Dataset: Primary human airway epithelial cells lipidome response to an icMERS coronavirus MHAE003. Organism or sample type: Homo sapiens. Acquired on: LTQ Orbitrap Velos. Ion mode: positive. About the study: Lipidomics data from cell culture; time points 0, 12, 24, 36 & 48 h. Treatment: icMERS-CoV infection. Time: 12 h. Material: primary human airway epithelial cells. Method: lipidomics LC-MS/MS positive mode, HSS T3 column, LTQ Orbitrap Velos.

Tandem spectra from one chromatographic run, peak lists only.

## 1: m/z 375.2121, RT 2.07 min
218.222 19
277.208 20
315.065 71
317.140 42
319.117 19
330.320 42
331.229 47
333.087 82
334.759 22
340.181 29
344.217 34
347.258 27
357.326 100
358.231 54

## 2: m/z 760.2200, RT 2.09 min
281.125 50
282.129 29
283.255 19
356.232 11
357.264 18
429.223 23
431.275 34
503.238 51
504.278 29
505.328 100
606.916 10
716.745 13
742.137 18
743.242 13

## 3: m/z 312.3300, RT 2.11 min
208.127 12
232.269 10
235.268 14
240.274 12
250.276 27
252.114 19
253.235 14
254.133 26
266.254 10
269.282 25
270.971 9
283.266 12
294.365 100
295.217 77

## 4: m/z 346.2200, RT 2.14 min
170.178 6
241.265 13
262.996 7
283.355 69
286.191 7
287.326 21
292.940 8
301.248 71
302.141 8
305.161 17
311.268 20
318.373 8
328.363 66
329.308 100

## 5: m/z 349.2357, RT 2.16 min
152.985 9
167.127 5
175.083 10
235.227 17
249.299 11
265.195 7
271.173 6
289.294 8
290.324 5
291.283 17
292.088 7
305.211 6
331.404 100
332.334 37

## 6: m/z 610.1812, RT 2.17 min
149.045 16
167.055 5
221.084 25
225.042 3
239.094 16
281.051 12
285.009 28
299.061 21
344.976 5
355.069 100
400.984 10
415.036 11
418.995 8
489.056 2

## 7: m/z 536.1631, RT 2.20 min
149.044 51
167.055 19
221.084 10
223.063 11
225.042 4
239.094 6
281.050 57
299.061 100
326.965 3
341.017 8
344.975 24
359.027 16
415.035 46
503.107 3

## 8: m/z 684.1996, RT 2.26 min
149.044 47
167.055 14
221.083 34
225.042 38
239.094 21
281.050 12
285.009 41
299.061 22
341.016 49
355.068 30
359.027 100
400.982 7
418.995 9
429.089 7

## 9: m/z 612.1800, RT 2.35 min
149.044 26
221.083 32
223.080 13
239.094 18
285.008 28
287.006 22
299.060 18
301.057 15
355.068 65
356.069 37
357.066 100
402.982 11
417.032 12
420.992 10

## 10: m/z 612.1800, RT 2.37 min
221.261 4
222.162 2
223.268 3
281.240 4
283.185 3
355.178 51
356.209 43
357.237 100
371.219 3
373.307 4
491.288 2
579.381 8
594.349 7
595.337 8

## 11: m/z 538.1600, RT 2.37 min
149.044 85
151.041 24
167.055 28
223.064 17
281.050 55
282.051 21
283.047 62
299.061 84
300.061 38
301.058 100
346.973 37
361.025 26
416.035 12
417.033 81

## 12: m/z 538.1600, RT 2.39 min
281.175 9
282.234 5
283.124 11
504.379 4
505.249 34
520.424 10
521.274 100
522.045 2

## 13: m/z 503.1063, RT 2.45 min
183.133 15
281.252 100
341.272 15
343.005 15
405.288 32
415.341 58
440.334 21
443.190 63
458.516 43
459.390 17
462.195 18
467.920 24
485.427 78
486.484 68

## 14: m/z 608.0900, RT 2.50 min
138.034 24
186.178 10
204.134 100
205.021 12
405.191 78
510.276 25
527.519 8
551.482 74
552.584 72
559.621 8
563.143 16
589.490 21
590.389 12
591.614 61

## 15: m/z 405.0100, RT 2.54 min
97.091 35
227.257 6
275.120 81
276.156 6
289.303 7
293.088 35
293.699 5
307.176 100
308.060 3
341.299 12
360.444 6
386.472 4
387.426 18
388.415 4

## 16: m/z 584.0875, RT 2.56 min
405.084 65
439.074 23
469.336 22
486.270 46
505.124 18
521.499 23
527.538 21
532.010 21
539.494 22
540.485 22
565.820 37
566.657 100
567.458 37
576.064 48

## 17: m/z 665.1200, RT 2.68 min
524.253 27
525.264 59
542.301 43
543.279 100
552.601 10
553.629 4
602.593 3
607.776 12
608.718 67
609.631 17
647.591 13
648.643 5
653.512 5
656.356 4

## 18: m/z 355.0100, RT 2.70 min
239.168 8
240.290 9
261.189 10
295.324 10
297.361 10
299.312 7
309.362 18
310.264 9
319.372 10
323.328 14
336.314 19
337.391 100
338.355 12
346.860 31

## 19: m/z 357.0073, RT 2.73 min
114.091 4
118.061 15
119.081 100
149.059 4
247.092 7
255.100 4
261.020 7
262.024 13
293.132 4
296.987 7
311.001 9
325.120 6
325.210 6
357.008 26

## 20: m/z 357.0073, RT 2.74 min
119.149 100
239.199 7
255.213 10
257.163 44
301.282 13
311.352 20
321.345 7
323.318 7
325.263 22
338.297 19
339.294 70
340.218 18
348.221 8
348.890 23

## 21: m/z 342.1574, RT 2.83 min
213.119 21
279.276 3
297.345 16
298.152 2
310.291 4
325.323 100
326.186 3
333.897 4

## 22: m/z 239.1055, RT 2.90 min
133.116 100
152.191 3
154.090 8
197.251 3
203.867 3
209.848 7
221.175 31

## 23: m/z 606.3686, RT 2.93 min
571.494 7
589.494 100
590.203 6
598.068 48

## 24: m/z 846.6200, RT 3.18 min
259.295 3
547.746 6
549.723 3
575.705 4
661.804 100
662.870 3
759.016 5
783.745 15
793.784 3
801.788 8
802.728 3
818.865 6
828.794 20
829.707 14

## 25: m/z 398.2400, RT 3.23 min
160.171 44
267.300 15
316.325 63
317.390 13
324.331 15
338.277 26
339.353 16
353.789 19
363.382 19
366.273 24
380.325 100
381.379 55
389.281 44
389.889 17

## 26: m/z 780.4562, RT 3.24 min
95.049 5
99.044 38
111.044 28
113.059 7
125.060 9
129.054 9
131.070 10
133.086 100
137.059 7
155.070 26
173.080 5
175.096 4
177.111 12
215.128 7

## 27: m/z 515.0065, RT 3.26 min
104.992 35
186.995 100
268.998 54

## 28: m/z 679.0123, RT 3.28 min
104.992 12
186.995 43
268.998 100

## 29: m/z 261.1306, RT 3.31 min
127.087 12
151.081 50
183.175 82
184.237 92
225.225 38
243.234 100
244.278 80

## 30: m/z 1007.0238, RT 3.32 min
679.404 12
761.244 3
841.715 3
843.226 100
844.203 3
925.400 19

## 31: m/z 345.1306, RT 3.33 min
104.992 14
123.041 9
128.953 1
137.057 6
179.067 2
180.894 3
197.078 8
199.036 5
213.052 20
213.108 3
262.981 8
271.094 43
271.150 2
345.129 100

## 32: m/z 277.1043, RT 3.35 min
140.099 15
161.138 29
165.136 13
166.140 13
174.220 24
175.183 15
189.122 26
195.130 100
203.217 31
209.066 29
216.821 16
221.275 17
224.262 19
245.120 20

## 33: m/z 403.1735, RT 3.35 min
123.041 14
137.057 12
181.083 8
183.062 6
195.099 7
197.057 6
197.078 19
199.036 14
211.093 7
255.120 14
271.094 58
329.133 8
329.160 10
403.169 100

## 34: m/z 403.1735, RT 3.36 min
123.072 6
137.107 9
181.146 8
195.225 12
197.224 22
199.225 15
211.202 22
255.319 26
269.282 6
271.258 100
272.001 7
311.340 6
329.332 58
345.341 5

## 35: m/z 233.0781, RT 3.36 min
128.131 17
130.160 17
133.119 6
137.150 5
161.005 3
171.047 35
174.987 20
187.193 14
189.178 21
201.226 28
215.238 100
216.180 20

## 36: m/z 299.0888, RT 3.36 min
135.003 6
139.072 6
140.143 6
211.092 10
217.080 94
225.052 35
229.799 5
299.088 100

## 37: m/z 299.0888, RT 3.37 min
141.074 9
153.069 3
185.090 5
199.226 5
204.894 5
210.077 11
212.064 3
217.134 46
225.150 100
253.289 3
257.246 3
267.248 12
268.261 5
269.244 3

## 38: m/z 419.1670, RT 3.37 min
137.167 4
197.216 5
211.250 4
213.081 36
227.130 19
269.213 4
271.258 43
285.276 10
287.179 39
327.217 10
345.233 100
346.075 4
387.325 13
401.283 4

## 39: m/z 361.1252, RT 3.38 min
155.128 4
195.186 3
197.216 3
213.172 26
214.231 3
227.201 3
229.224 8
255.193 3
271.287 10
273.303 4
287.225 100
287.992 5
329.379 3
344.262 5

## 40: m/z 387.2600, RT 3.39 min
105.068 3
123.041 5
137.058 3
171.097 3
171.149 100
181.083 13
183.062 20
195.098 16
197.078 4
225.050 3
239.071 4
255.119 32
299.086 4
313.162 13

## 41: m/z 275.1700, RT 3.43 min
106.918 18
106.971 15
107.074 14
113.058 15
128.953 100
208.882 15
213.866 14
219.152 14
240.130 14

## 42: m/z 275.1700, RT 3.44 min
107.123 8
131.068 5
141.043 6
142.172 6
145.067 9
151.052 9
159.130 5
186.212 4
213.254 7
217.228 9
231.160 7
240.222 7
257.301 100
258.234 52

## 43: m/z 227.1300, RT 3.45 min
135.139 2
149.185 3
151.153 15
151.848 2
169.163 100
169.823 12
181.204 6
192.055 3

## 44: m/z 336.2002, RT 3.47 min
133.161 30
141.085 16
187.948 8
204.242 26
207.226 11
221.268 8
242.942 9
263.139 7
276.240 10
301.294 30
302.118 6
307.266 6
318.326 100
319.305 50

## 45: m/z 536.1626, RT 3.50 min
149.044 48
167.055 17
221.084 10
223.063 10
225.042 3
239.094 8
281.050 55
299.061 100
326.963 3
341.016 7
344.975 20
359.027 15
415.035 44
503.108 3

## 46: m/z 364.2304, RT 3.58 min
98.042 8
153.126 5
204.090 5
209.220 5
218.196 6
245.127 6
289.355 9
302.227 21
307.349 8
321.362 7
322.262 6
333.393 9
347.232 100
348.286 14

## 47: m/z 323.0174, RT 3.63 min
99.117 5
111.144 10
155.183 14
156.931 6
179.124 6
220.269 5
225.107 8
235.265 5
247.282 6
263.292 6
288.254 6
293.293 9
304.197 23
305.292 100

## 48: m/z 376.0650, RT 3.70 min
341.189 52
341.917 3
358.388 15
359.242 100
360.134 7

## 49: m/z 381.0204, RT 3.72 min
97.122 3
191.021 4
233.172 4
234.152 8
252.270 5
262.271 6
267.282 5
276.117 3
291.304 6
317.386 5
337.198 5
345.396 5
363.332 100
364.138 18

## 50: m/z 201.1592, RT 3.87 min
74.093 100
111.029 15
112.053 9
129.133 3
138.160 79
139.115 6
141.061 2
143.184 3
153.200 16
156.177 53
156.885 3
171.217 82
184.206 27

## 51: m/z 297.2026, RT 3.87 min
195.184 13
227.210 100
227.839 11
265.318 7
279.324 4

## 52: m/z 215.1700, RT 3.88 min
97.112 97
99.120 100
111.127 7
116.044 27
123.074 38
126.080 5
127.154 21
153.173 4
154.197 4
155.186 52
157.126 18
158.905 17
160.978 3
197.251 55

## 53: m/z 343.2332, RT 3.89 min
123.041 23
138.064 8
140.143 18
143.118 100
151.073 43
163.072 22
181.083 25
183.062 42
195.100 15
211.094 91
215.172 9
255.120 40
269.135 41
283.150 11

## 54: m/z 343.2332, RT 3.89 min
137.068 2
143.165 100
211.148 17
255.253 7
255.914 2
270.280 2
271.304 2
283.270 12
325.404 18
326.396 6

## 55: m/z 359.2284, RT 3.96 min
123.132 37
197.195 20
198.034 7
211.250 37
227.241 15
255.300 43
267.295 7
269.299 12
271.221 66
285.299 44
301.272 12
327.324 15
341.354 37
342.347 100

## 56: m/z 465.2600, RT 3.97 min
271.276 4
345.353 3
433.415 5
447.441 15
448.450 9
456.952 100
457.897 4
458.955 5

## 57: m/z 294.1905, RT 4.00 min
131.081 20
156.076 6
181.234 47
189.201 10
220.230 40
231.226 100
232.067 16
234.183 14
237.196 13
240.294 6
259.179 8
266.190 13
277.348 7
294.192 5

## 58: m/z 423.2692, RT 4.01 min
239.209 41
341.372 8
342.416 35
359.368 14
360.434 21
363.375 16
365.335 28
379.651 12
391.373 48
393.396 22
404.882 18
406.453 15
414.760 100
415.420 8

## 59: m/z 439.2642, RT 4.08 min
151.072 43
163.072 20
165.087 8
183.098 27
195.098 100
227.124 23
239.122 6
313.137 12
324.109 6
343.149 14
345.167 5
375.175 10
381.177 5
383.143 7

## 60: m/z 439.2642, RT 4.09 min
239.219 8
351.412 4
363.387 6
375.345 100
379.438 6
381.429 12
383.346 9
395.447 5
407.348 60
409.393 76
420.751 4
421.480 24
422.383 7
430.441 6

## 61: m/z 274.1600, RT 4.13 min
101.059 16
109.065 7
111.044 17
111.080 29
113.059 39
169.122 13
175.111 9
183.137 7
193.122 65
203.106 7
211.132 49
221.117 54
239.127 100
257.138 29

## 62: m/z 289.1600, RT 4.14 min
106.956 23
114.881 22
135.140 25
156.136 28
289.162 100

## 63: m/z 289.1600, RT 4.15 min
154.199 3
157.127 7
171.786 5
196.110 5
205.203 3
207.783 3
209.244 7
226.173 4
233.150 7
241.298 5
247.165 7
262.174 3
271.320 78
272.298 100

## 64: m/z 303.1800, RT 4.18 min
137.140 7
140.160 4
174.217 4
180.218 7
203.947 4
215.133 4
239.192 9
240.286 14
257.176 5
258.255 13
267.319 6
271.189 100
285.204 29
286.202 26

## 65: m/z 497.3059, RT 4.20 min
103.039 3
151.072 15
163.072 9
165.088 29
191.040 4
195.098 100
227.124 5
239.125 8
241.141 4
271.151 9

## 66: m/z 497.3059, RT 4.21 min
165.194 7
191.150 6
195.144 25
239.120 12
271.260 52
281.271 16
315.203 8
433.431 10
437.460 7
439.477 12
440.406 6
465.445 100
488.279 42
488.987 12

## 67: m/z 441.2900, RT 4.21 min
140.143 39
181.082 45
195.098 42
211.094 38
237.111 28
267.120 39
293.132 100
309.130 41
309.167 42
325.158 54
337.159 61
353.191 34
367.179 71
381.218 29

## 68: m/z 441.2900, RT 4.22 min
187.171 100
225.285 24
253.219 16
295.301 19
309.281 30
311.362 13
325.381 16
353.242 37
367.361 32
381.423 52
383.346 26
409.339 28
423.441 77
433.465 14

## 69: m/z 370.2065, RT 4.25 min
89.101 7
133.124 7
177.217 15
221.271 6
265.268 23
353.317 100
353.925 8

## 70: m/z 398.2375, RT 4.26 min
133.112 23
177.229 19
265.304 18
295.334 19
301.096 32
337.408 33
338.417 54
345.093 16
353.282 66
363.407 100
366.452 22
380.415 90
381.462 43
389.440 92

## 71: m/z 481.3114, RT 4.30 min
123.096 5
157.087 9
181.173 3
353.286 4
368.183 3
369.333 18
387.264 17
393.291 3
405.317 22
423.317 8
449.313 8
463.446 21
464.455 13
472.908 100

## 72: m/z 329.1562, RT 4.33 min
123.061 12
125.168 4
136.120 3
137.116 36
138.020 6
181.155 25
183.204 42
195.227 21
197.199 35
237.243 5
239.231 6
255.278 100
271.323 5
297.301 9

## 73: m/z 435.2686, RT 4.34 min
187.219 100
213.145 23
229.261 23
271.212 25
293.246 45
338.035 30
361.342 29
371.355 20
377.396 39
387.380 22
403.435 36
417.343 84
418.312 33
426.812 61

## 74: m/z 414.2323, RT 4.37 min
89.061 4
133.095 14
177.117 8
221.159 18
265.222 7
309.247 21
353.275 4
396.655 6
397.309 100
398.063 5

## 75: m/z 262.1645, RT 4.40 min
95.129 17
97.133 32
99.037 20
109.132 23
137.096 9
167.119 5
185.204 11
188.211 7
217.251 100
225.095 5
227.128 91
230.256 6
244.100 31
245.227 98

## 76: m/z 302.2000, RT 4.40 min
99.128 12
137.116 7
138.952 4
157.154 6
160.966 4
173.208 5
179.073 7
181.192 5
203.218 7
227.264 4
239.173 100
257.067 18
267.231 9
285.268 24

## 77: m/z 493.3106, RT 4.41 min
187.193 100
213.100 8
271.306 7
345.323 8
399.406 9
405.386 8
417.436 16
419.384 15
435.279 12
457.346 10
459.461 8
461.349 32
475.518 38
481.446 10

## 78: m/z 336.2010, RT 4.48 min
99.128 9
113.154 7
115.109 24
123.090 36
143.144 6
157.149 6
173.154 6
201.213 8
251.270 14
273.293 11
291.314 12
301.192 49
318.348 46
319.283 100

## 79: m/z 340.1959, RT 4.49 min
109.880 57
111.109 51
140.143 100
142.885 55
152.021 60
233.242 59
252.996 71
312.763 60
321.241 53
322.199 55
324.982 89

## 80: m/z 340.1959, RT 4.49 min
98.966 12
138.957 12
153.199 10
164.013 10
196.206 25
270.134 16
271.024 16
276.283 20
282.302 13
296.201 51
308.293 70
323.393 100
325.245 13
330.863 16

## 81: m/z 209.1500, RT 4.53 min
127.072 2
135.080 2
139.072 61
149.096 2
151.075 1
163.111 2
167.106 2
180.124 2
191.106 2
209.150 100

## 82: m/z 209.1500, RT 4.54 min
135.086 3
139.071 100
151.173 7
167.198 11
177.222 2
191.227 33

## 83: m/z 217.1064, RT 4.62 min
111.131 12
129.102 9
155.138 86
155.884 4
173.148 100
173.805 12
199.210 98

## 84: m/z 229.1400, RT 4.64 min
101.914 3
138.139 4
155.173 8
165.020 4
169.121 28
169.868 3
181.219 3
184.087 4
185.190 4
187.219 6
197.205 4
211.196 100
212.200 33
213.043 4

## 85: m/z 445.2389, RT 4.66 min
137.094 13
181.174 32
183.171 10
195.161 58
195.778 9
237.264 13
239.290 14
253.239 65
255.227 9
311.333 38
313.287 38
371.335 100
385.429 8
429.266 29

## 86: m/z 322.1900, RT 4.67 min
123.149 11
159.138 11
185.217 14
186.143 19
187.172 11
191.930 10
231.244 10
234.293 11
249.300 10
262.220 11
277.307 26
287.265 100
292.367 13
305.300 67

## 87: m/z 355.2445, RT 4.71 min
165.133 6
195.136 65
209.156 3
241.206 100
241.860 13
277.271 16
285.204 98
309.332 5
323.327 10
337.309 8

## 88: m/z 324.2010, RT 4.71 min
119.093 4
189.069 5
253.178 5
285.935 5
306.171 10
306.253 100

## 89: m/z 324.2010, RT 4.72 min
123.164 10
145.064 9
155.159 12
173.137 20
184.216 13
224.906 10
236.208 14
255.223 11
262.968 17
264.318 13
279.286 100
289.340 15
293.361 13
295.358 12

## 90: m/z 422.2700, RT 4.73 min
97.086 11
111.097 15
113.095 28
123.167 31
127.152 13
153.090 18
169.146 10
171.159 14
325.363 62
341.344 23
348.387 13
359.274 59
377.395 51
404.373 100

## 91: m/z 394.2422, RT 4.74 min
97.065 9
99.044 6
99.080 4
101.060 6
121.101 5
123.080 6
125.059 6
135.080 10
209.117 100
233.150 29
234.153 11
293.185 4
363.258 6
364.265 5
